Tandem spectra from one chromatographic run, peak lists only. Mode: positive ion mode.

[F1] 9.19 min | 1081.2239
1081.225,999  1079.260,16  1078.254,19  429.075,14  359.028,17  357.075,13  355.064,22  300.059,13  299.058,13  239.084,24

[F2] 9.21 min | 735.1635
735.162,999  733.259,61  732.260,74  731.257,31  695.135,8  694.117,9  693.117,16  693.075,10  677.094,5  419.005,5

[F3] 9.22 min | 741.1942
739.162,651  738.161,999  737.159,297  415.035,132  359.027,380  300.061,177  299.058,726  239.095,163  225.042,131  167.053,277

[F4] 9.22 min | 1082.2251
1082.219,999  899.171,50  543.130,56  542.125,121  541.121,184  468.094,69  467.100,151  455.052,53  433.077,64  359.053,57

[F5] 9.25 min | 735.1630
735.161,999  733.247,14  733.154,24  732.108,11  696.019,10  694.111,11  693.112,34  677.107,12  675.108,11  184.069,20

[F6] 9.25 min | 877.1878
615.139,113  544.118,100  543.118,286  542.117,440  541.119,999  468.099,146  467.100,428  434.073,107  433.073,313  359.054,328

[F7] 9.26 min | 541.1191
541.118,999  299.060,7  167.053,5

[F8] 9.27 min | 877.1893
615.138,106  543.117,316  542.119,468  541.119,999  469.098,108  468.101,159  467.099,445  433.072,304  360.053,97  359.054,343

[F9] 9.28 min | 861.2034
861.201,135  859.203,788  858.204,999  857.205,818

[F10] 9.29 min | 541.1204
541.120,999  301.056,7  299.059,8  285.007,6  284.036,6  264.270,9  226.046,7  225.040,9  224.069,7  149.049,8

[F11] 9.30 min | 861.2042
861.203,145  859.204,774  858.205,999  857.206,799

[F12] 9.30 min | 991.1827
991.174,47  859.196,90  858.201,304  857.206,598  857.046,39  856.207,805  855.206,999  542.124,52  541.118,94  433.070,34

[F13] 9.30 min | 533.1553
311.095,85  299.056,276  239.078,226  238.078,180  237.076,999  227.030,77  225.040,432  223.063,218  181.064,103  167.051,205

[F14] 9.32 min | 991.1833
991.184,131  859.212,97  858.206,326  857.206,695  856.206,835  855.208,999  542.118,44  541.122,86  467.103,66  359.059,48

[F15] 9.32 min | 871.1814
869.235,999  869.109,128  868.216,237  867.222,271  541.112,166  467.086,159  359.049,168  359.027,117  299.056,145  167.051,134

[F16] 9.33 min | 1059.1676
858.198,242  857.205,689  856.211,749  855.207,999  542.123,281  541.121,515  433.077,364  359.051,365  226.949,692  158.962,600

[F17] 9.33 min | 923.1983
920.171,337  857.208,365  856.214,323  855.206,559  543.119,308  542.121,579  541.120,999  467.104,522  433.069,440  359.053,495

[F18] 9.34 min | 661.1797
661.184,999  313.099,30  311.108,26  240.077,52  239.074,291  239.031,70  238.079,264  237.077,452  225.046,28  181.065,51

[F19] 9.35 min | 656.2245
311.100,43  239.073,101  238.076,199  237.077,999  225.041,31  181.067,52

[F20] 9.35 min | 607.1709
311.093,155  301.050,122  300.043,134  299.058,591  239.088,158  237.078,999  225.040,370  181.067,841  167.052,254  163.058,187

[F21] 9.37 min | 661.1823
661.174,999  659.194,120  641.449,68  426.937,53  279.026,56  240.065,95  239.070,437  238.079,246  237.080,580  181.064,70

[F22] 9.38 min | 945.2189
945.227,999  943.264,616  858.215,71  543.123,174  542.110,132  541.114,399  468.094,91  467.100,230  433.070,101  359.040,177

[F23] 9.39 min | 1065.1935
1065.190,999  1061.231,100  859.209,113  858.199,310  857.218,224  544.128,133  542.119,164  541.132,106  226.947,162  158.962,204

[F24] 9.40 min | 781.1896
781.188,999  779.225,44  779.172,23  429.065,13  375.067,16  359.027,28  356.057,15  355.065,24  300.056,23  299.055,21

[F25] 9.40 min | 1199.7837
1199.772,999  1197.791,30  1197.713,23  987.445,15  732.319,15  730.284,16

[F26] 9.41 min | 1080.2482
1080.248,999  1078.182,44  1077.238,38  1077.153,34  1076.229,34  543.132,49  541.124,61  467.100,76  372.093,44  359.059,41

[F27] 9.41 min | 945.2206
945.234,999  943.401,106  943.257,670  542.114,92  541.101,187  469.072,111  467.103,239  434.080,95  433.068,145  237.078,117

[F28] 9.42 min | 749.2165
749.217,999  431.083,15  361.025,31  360.026,21  359.029,27  357.069,40  356.065,27  355.069,22  301.058,15  299.060,16

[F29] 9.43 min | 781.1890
781.189,999  779.220,21  779.177,17  778.141,17  361.025,21  356.058,22  299.054,16  266.997,17  223.046,19  146.979,22

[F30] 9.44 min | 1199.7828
1199.784,999  1197.768,171  1009.053,38  872.127,43  857.217,41  855.242,44  542.105,37  541.115,37  312.200,37  148.071,40

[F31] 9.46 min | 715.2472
715.246,999  675.200,130  674.202,117  673.198,239  602.182,107  601.176,221  529.161,68  528.158,137  527.162,352  355.067,76

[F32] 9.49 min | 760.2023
429.085,191  371.099,325  359.027,319  356.068,356  355.068,999  300.061,275  299.060,924  285.008,287  225.042,295  223.061,728

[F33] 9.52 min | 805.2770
805.277,999  803.183,12  802.200,19  801.195,16  489.045,12  359.033,13  355.070,29  299.063,21  239.092,14  167.054,14

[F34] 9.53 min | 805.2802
805.279,999  803.181,20  802.201,29  541.124,27  467.096,16  359.032,24  357.062,26  299.062,22  239.092,16  184.073,23

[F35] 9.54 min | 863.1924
860.200,181  797.201,488  796.206,553  795.204,999  543.114,183  542.115,202  541.119,503  467.106,371  373.070,505  299.051,289

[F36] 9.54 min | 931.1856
929.224,87  929.174,70  928.230,76  799.193,87  798.200,292  797.199,522  796.210,639  795.208,999  628.527,78  627.534,140

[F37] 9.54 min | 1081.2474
1081.245,936  1079.245,999  1078.279,60  1078.214,47  1077.259,47  808.489,48  541.123,62  537.385,44  467.108,38  226.951,50

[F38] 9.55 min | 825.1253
825.124,999  823.401,459  823.286,56  823.139,112  822.207,41  821.232,52  821.147,40  537.370,44  467.093,85  417.019,76

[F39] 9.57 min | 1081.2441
1081.247,999  1079.245,875  1079.031,33  1078.246,32  808.480,43  541.119,46  362.929,27  226.950,31

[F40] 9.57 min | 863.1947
860.203,273  859.189,369  797.216,446  797.182,419  796.206,686  795.201,999  541.121,540  467.097,271  373.069,489  299.050,271

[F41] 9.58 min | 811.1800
811.186,693  809.493,232  809.257,298  809.190,999  809.104,193  808.484,279  808.279,331  807.287,338  226.954,218  158.955,197

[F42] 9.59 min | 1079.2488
1079.252,999  1077.259,77  808.494,102  543.123,54  542.131,73  541.127,72  467.092,74  373.083,48  355.058,53  299.061,67

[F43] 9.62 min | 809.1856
809.188,999  807.261,64  807.180,23  806.286,70  805.260,42  418.993,16  357.077,16  299.063,32  264.248,19  184.068,48

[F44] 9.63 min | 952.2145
615.138,204  544.118,135  543.118,341  542.121,515  541.121,999  507.093,135  468.099,145  467.102,378  434.074,153  433.074,370

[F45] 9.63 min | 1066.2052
1066.209,44  934.229,71  933.224,220  932.228,453  931.227,810  930.229,981  929.230,999  542.120,59  541.120,95  433.069,68

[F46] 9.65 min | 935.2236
935.224,135  933.225,696  932.227,999  931.227,798  930.230,37

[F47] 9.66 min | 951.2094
616.141,112  615.139,213  543.119,299  542.121,450  541.120,999  507.094,130  468.101,126  467.103,261  434.071,116  433.075,392

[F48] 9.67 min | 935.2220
935.223,138  933.224,698  932.225,999  931.226,780  930.224,40

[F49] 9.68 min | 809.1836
809.184,999  807.282,8  807.219,26  806.282,11  805.259,9  769.130,9  767.133,10  264.272,13  239.093,8  184.066,8

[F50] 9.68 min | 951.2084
616.140,109  615.141,230  543.120,320  542.118,433  541.120,999  507.095,123  468.105,130  467.100,293  434.074,129  433.074,372

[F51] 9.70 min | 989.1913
989.192,999  987.216,21  934.228,20  933.236,39  933.193,42  932.225,106  931.225,253  930.228,250  930.052,17  929.228,290

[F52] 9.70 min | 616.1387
616.139,999  359.065,33  358.063,62  357.066,60  356.064,34  301.054,29  286.009,27  241.089,32  239.092,29  167.054,34

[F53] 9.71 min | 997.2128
932.221,241  931.226,453  930.226,519  929.224,555  615.137,225  543.117,291  542.118,467  541.119,999  467.101,281  433.073,490

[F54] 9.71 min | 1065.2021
1065.204,44  934.242,44  933.215,131  932.221,411  931.225,740  930.226,946  929.226,999  542.118,42  541.117,113  433.072,58

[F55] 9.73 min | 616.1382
616.137,999  358.066,53  357.068,89  356.066,38  355.058,39  301.054,73  287.001,49  242.089,43  239.092,55  167.052,65

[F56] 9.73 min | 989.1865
989.191,999  987.247,22  934.229,17  933.222,50  932.232,92  931.220,180  930.227,200  929.225,187  355.065,19  299.054,16

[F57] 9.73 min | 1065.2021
934.234,51  933.225,157  932.220,338  931.224,745  930.225,908  930.076,76  929.222,999  542.106,43  541.122,89  433.070,52

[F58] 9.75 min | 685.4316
685.431,999  237.077,14

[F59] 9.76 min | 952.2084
616.141,126  615.137,222  543.116,315  542.118,501  541.118,999  507.089,149  468.101,159  467.098,313  434.070,148  433.072,411

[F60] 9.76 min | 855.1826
855.182,999  853.173,36  373.096,33  371.099,33  361.011,36  359.007,52  356.071,53  355.069,78  299.060,45  285.006,40

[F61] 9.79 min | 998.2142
932.229,265  931.222,513  930.224,560  929.226,643  615.135,241  543.118,413  542.117,530  541.117,999  467.097,293  433.073,493

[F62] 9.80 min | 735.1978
735.198,999  313.091,38  299.059,26  240.073,95  239.074,494  238.078,517  237.075,836  225.030,46  223.055,41  181.069,63

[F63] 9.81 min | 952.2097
616.137,130  615.133,200  543.115,351  542.120,482  541.118,999  507.092,130  468.103,124  467.099,363  434.073,161  433.072,420

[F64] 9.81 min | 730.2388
688.444,60  687.439,363  686.436,999  685.433,917  311.097,30  239.075,36  238.078,109  237.076,505

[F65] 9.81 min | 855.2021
855.203,999  853.294,30  853.232,45  685.446,36  360.016,25  301.057,52  225.033,28  223.062,24  198.119,24  184.068,48

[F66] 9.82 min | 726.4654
687.438,113  686.436,452  685.431,999

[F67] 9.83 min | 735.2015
735.194,989  733.204,41  732.209,43  666.524,42  551.321,47  340.981,47  240.070,73  239.075,393  238.079,402  237.079,999

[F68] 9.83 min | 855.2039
855.206,999  853.263,67  852.177,33  851.708,29  359.030,37  357.070,42  356.041,35  355.061,33  303.023,26  223.061,28

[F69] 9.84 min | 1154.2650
1154.256,999  615.146,121  544.121,116  543.120,142  542.122,232  541.122,547  529.076,115  468.106,113  467.103,312  433.076,184

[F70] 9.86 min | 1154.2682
1154.265,999  1152.302,54  1151.287,50  543.124,93  542.119,104  541.119,240  507.081,55  468.101,51  467.101,127  433.073,91

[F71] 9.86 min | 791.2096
791.207,999  789.271,75  373.097,52  359.027,51  357.060,63  356.066,51  355.073,118  300.051,48  299.065,79  184.060,52

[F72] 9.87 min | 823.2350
823.235,999  685.433,65  373.086,34  361.020,27  359.030,48  357.066,50  356.072,37  355.071,62  301.058,30  299.056,54

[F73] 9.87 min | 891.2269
825.237,592  824.238,715  823.231,999  541.123,585  401.101,414  359.025,440  355.067,416  327.085,399  299.060,327  239.094,452

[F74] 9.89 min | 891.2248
826.231,192  825.235,598  824.236,609  823.234,999  543.114,146  542.123,222  541.118,522  467.103,263  401.102,430  327.083,420

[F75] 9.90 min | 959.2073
827.245,86  826.233,206  825.233,514  824.234,583  824.115,51  823.236,999  541.127,40  226.946,50

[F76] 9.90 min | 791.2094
789.266,999  749.219,108  748.214,153  747.214,189  677.198,53  675.200,91  603.184,87  602.176,139  601.174,231  300.067,40

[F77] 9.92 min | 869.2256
869.224,999  359.027,20  357.066,33  356.068,31  355.066,58  300.062,23  299.061,26  239.074,18  238.076,17  237.078,51

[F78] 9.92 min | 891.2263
825.240,462  824.238,627  823.238,999  542.118,521  541.121,761  401.107,423  359.024,492  355.066,353  327.085,556  239.095,350

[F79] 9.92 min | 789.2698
789.269,999  749.208,117  748.227,141  747.211,234  646.476,153  645.477,158  602.174,135  601.174,158  184.068,113  164.003,159

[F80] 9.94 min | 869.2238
869.224,999  359.029,15  357.068,29  356.069,26  355.069,42  300.058,12  299.061,22  239.078,15  238.078,15  237.077,35

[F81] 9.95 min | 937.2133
872.221,266  871.223,633  870.228,699  869.226,999  543.119,157  542.121,232  541.121,519  467.102,161  447.090,275  373.069,493

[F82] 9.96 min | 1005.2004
874.229,37  873.226,128  872.223,300  871.223,656  870.227,816  869.223,999

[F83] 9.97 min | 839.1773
839.177,999  837.229,17  357.065,23  356.069,24  355.067,26  301.060,11  300.066,15  299.061,27  225.043,14  223.062,15

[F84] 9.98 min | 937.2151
872.225,323  871.223,722  870.228,790  869.227,999  543.119,186  542.123,327  541.122,630  467.103,221  447.091,277  373.071,497

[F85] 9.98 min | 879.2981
879.300,999  877.214,43  876.221,35  875.254,32  875.215,26  809.494,36  808.481,49  541.111,54  359.033,49  355.068,75

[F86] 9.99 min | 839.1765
839.176,999  837.216,14  359.028,13  357.066,28  356.070,28  355.067,33  301.058,11  300.058,16  299.062,28  223.061,15

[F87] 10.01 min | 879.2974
879.295,999  877.198,47  876.216,45  875.218,91  823.262,49  809.489,66  808.485,74  541.120,69  355.066,81  299.067,44

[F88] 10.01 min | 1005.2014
1005.189,48  1003.229,61  1002.223,45  874.214,48  873.212,167  872.230,287  871.223,585  870.226,712  869.218,999  869.092,90

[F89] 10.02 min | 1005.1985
1003.244,108  1002.211,73  873.221,216  872.226,357  871.225,679  871.046,65  870.226,847  869.221,999  869.121,96  373.065,58

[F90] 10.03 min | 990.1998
990.195,999  988.279,64  988.194,50  987.285,54  987.223,77  986.711,28  986.268,38  869.197,32  264.265,39  226.943,36

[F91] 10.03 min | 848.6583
848.661,999  846.178,75  846.121,75  845.179,120  543.116,54  541.129,50  371.108,66  355.052,141  299.056,138  223.062,52

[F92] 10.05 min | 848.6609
848.661,999  846.173,43  845.288,43  845.182,155  359.039,69  355.069,137  299.062,105  285.003,65  225.043,46  223.057,108

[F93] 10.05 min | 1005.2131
1003.246,999  1003.018,50  1002.222,48  873.203,41  872.222,135  871.225,231  870.225,331  869.229,334

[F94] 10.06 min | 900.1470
900.146,999  898.407,92  898.151,37  897.434,100  897.362,48  897.181,45  565.222,44  467.075,41  359.067,64  238.073,48

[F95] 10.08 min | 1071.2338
1006.245,281  1005.247,513  1004.244,606  1003.242,612  615.137,313  543.118,332  542.118,468  541.118,999  507.091,345  467.101,238

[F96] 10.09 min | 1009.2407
1009.241,123  1007.241,629  1006.242,999  1005.242,885  1004.245,77

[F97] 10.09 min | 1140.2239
1140.217,39  1008.235,76  1007.245,243  1006.243,557  1005.244,902  1004.244,915  1003.242,999  542.124,60  541.118,153  507.092,62

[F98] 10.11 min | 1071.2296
1006.244,269  1005.244,476  1004.241,566  1003.243,542  615.138,284  543.115,262  542.118,426  541.118,999  507.091,351  467.097,245

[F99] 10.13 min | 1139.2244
1008.253,61  1007.241,195  1007.146,43  1006.246,476  1005.243,829  1004.248,999  1003.247,905  542.121,42  541.116,103  507.090,72

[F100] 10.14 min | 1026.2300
617.140,102  616.139,126  615.138,221  543.117,337  542.120,424  541.119,999  508.098,98  507.093,199  468.100,127  467.102,262

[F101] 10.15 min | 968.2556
361.026,369  360.026,510  359.027,841  355.067,493  301.059,525  300.059,578  299.059,999  239.092,919  225.040,539  167.052,687

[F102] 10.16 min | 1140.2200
1008.239,98  1007.239,319  1006.243,576  1005.245,975  1004.244,965  1003.242,999  615.140,55  543.111,46  542.120,69  541.119,153

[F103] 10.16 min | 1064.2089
1064.211,999  1061.194,34  1008.228,42  1007.242,96  1006.250,117  1006.219,121  1005.240,289  1004.249,306  1003.245,286  1003.094,35

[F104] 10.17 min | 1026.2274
617.133,124  616.140,136  615.136,243  543.123,252  542.123,458  541.119,999  508.088,130  507.089,259  467.103,271  433.075,99

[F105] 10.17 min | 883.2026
883.200,999  881.298,15  881.261,11  880.294,13  880.234,9  879.276,10  823.145,13  355.067,13  299.059,15  167.047,10

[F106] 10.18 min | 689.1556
689.156,999  362.020,30  361.024,78  360.023,44  359.026,55  357.063,39  355.071,27  239.092,48  225.039,35  167.053,37

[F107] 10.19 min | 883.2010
883.199,999  881.305,23  881.239,13  880.288,34  880.230,9  879.292,10  824.145,8  823.242,8  357.066,15  169.038,8

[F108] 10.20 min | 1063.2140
1063.209,999  1061.248,22  1008.235,41  1007.259,62  1006.241,85  1005.241,183  1005.135,27  1004.245,195  1003.244,189  1003.117,31

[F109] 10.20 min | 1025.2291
617.129,110  616.136,99  615.140,294  543.120,254  542.123,492  541.120,999  508.079,94  507.091,194  468.098,130  467.095,223

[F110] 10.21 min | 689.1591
689.158,999  431.085,31  361.025,84  360.028,43  359.027,64  357.067,32  356.070,33  355.068,31  239.093,56  225.040,38

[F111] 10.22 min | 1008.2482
1008.246,177  1006.246,744  1005.247,999  1004.246,618  1003.243,57

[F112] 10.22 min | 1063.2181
1063.210,999  1059.261,16  1008.237,15  1007.267,27  1006.246,57  1005.245,98  1004.241,93  1004.113,17  1003.242,125  355.078,13

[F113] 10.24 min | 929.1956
929.199,999  927.196,36  373.099,32  359.018,24  355.074,76  326.062,40  300.055,44  299.065,59  290.042,29  239.093,24

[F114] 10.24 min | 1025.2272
616.138,149  615.138,247  544.120,98  543.117,354  542.120,420  541.119,999  508.099,102  507.101,216  467.100,266  433.073,154

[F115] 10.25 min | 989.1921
989.199,999  987.279,77  987.204,51  986.678,49  986.235,68  985.703,72  985.667,70  985.306,61  849.648,52  264.268,71

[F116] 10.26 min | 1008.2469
1008.245,184  1006.246,719  1005.246,999  1004.248,592  1003.250,58

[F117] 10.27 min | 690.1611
690.161,999  432.083,60  362.021,50  361.029,140  360.027,103  359.031,48  241.094,48  240.092,48  225.041,67  167.051,61

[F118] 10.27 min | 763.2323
763.230,999  623.512,50  357.064,21  301.058,21  299.062,24  239.077,161  238.078,192  237.077,383  237.012,25  226.951,25

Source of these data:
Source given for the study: animalia
Instrument: maXis
Preparation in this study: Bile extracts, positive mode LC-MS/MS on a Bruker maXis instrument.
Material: bile
Method: positive mode LC-MS/MS, maXis
Title: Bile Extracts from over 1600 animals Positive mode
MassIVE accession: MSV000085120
